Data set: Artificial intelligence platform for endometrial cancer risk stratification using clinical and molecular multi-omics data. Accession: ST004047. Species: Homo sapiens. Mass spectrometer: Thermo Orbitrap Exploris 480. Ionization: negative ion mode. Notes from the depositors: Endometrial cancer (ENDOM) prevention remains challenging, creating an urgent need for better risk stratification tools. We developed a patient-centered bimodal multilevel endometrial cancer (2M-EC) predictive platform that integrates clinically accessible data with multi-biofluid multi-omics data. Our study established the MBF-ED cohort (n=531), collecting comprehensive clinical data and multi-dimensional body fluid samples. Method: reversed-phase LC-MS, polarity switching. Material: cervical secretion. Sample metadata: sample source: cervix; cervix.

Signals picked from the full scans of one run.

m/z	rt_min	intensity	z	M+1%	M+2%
179.108	6.11	3.3e5	-	-	-
185.118	6.12	6.3e5	-	-	-
227.108	6.13	7.2e5	1	22	-
301.145	6.13	7.0e5	1	27	-
127.076	6.13	3.7e5	-	-	-
179.071	6.13	2.8e5	-	-	-
207.139	6.14	4.6e5	-	-	-
541.265	6.14	3.9e5	1	32	-
225.113	6.14	3.4e5	-	-	-
660.291	6.14	2.6e5	2	78	-
103.040	6.15	9.5e5	-	-	-
101.061	6.15	6.8e5	-	-	-
152.035	6.15	4.6e5	-	-	-
554.218	6.16	1.9e6	1	27	-
197.020	6.16	8.7e5	-	-	-
225.056	6.16	5.3e5	-	-	-
576.200	6.16	4.9e5	1	23	-
149.061	6.16	3.8e5	-	-	-
169.087	6.16	3.1e5	-	-	-
208.134	6.16	2.9e5	-	-	-
195.066	6.17	7.0e5	-	-	-
197.118	6.17	4.9e5	-	-	-
126.996	6.17	4.2e5	-	-	-
442.207	6.17	2.9e5	2	69	-
373.023	6.19	2.6e5	-	-	-
313.119	6.21	2.5e6	1	22	-
385.223	6.21	2.4e6	1	21	-
443.171	6.21	1.4e6	1	25	-
277.123	6.21	7.4e5	-	-	-
407.205	6.21	4.8e5	1	41	-
268.068	6.21	4.7e5	-	-	-
338.197	6.21	4.0e5	-	-	-
356.208	6.21	2.7e5	-	-	-
159.103	6.22	5.8e5	-	-	-
335.101	6.22	3.9e5	-	-	-
501.262	6.22	3.4e5	-	-	-
431.258	6.22	3.3e5	-	-	-
225.077	6.22	3.0e5	-	-	-
441.241	6.22	2.8e5	-	-	-
346.260	6.23	1.8e6	1	21	-
